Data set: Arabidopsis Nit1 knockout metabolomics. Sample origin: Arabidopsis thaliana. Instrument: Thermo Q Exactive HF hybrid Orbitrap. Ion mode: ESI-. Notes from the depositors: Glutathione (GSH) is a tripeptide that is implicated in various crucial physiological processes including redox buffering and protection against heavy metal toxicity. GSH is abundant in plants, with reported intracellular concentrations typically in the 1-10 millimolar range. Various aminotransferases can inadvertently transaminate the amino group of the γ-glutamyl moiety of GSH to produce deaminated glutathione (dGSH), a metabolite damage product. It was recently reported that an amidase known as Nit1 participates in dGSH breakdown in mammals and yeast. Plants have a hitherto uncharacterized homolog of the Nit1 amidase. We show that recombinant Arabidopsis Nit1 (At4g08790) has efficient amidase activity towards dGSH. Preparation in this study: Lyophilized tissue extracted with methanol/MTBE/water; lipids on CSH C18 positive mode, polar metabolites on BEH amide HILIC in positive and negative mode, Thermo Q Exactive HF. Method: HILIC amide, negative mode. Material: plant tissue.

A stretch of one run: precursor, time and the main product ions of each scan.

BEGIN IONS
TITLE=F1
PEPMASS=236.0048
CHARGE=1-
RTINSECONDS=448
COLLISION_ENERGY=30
61.9871 999
142.9976 106
END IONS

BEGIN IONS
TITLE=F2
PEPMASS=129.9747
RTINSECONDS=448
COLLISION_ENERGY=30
61.9871 999
END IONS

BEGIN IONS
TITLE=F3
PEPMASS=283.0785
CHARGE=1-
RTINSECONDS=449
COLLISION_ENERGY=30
61.9871 999
END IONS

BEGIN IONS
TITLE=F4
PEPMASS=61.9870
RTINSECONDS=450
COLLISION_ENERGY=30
61.9870 999
END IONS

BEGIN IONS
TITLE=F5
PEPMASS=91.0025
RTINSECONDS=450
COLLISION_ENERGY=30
73.4541 999
58.6643 864
63.9335 850
END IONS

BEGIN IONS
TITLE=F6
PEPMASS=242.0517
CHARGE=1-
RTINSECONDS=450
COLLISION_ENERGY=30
61.9871 999
END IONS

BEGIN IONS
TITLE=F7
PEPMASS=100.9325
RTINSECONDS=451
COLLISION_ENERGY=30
100.9325 999
73.0283 67
55.0177 40
59.0127 40
END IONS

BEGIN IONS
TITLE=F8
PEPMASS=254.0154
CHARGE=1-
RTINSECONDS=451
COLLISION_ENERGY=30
61.9871 999
END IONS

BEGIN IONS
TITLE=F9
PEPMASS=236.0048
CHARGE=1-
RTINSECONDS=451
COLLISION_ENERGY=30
61.9871 999
142.9977 102
END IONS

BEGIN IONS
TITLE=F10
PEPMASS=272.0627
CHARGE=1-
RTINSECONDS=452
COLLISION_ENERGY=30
61.9871 999
END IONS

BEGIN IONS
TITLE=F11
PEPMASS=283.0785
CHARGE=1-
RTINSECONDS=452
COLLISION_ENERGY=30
61.9871 999
218.4187 58
END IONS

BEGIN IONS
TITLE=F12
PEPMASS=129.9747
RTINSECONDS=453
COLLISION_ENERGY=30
61.9871 999
115.9325 43
END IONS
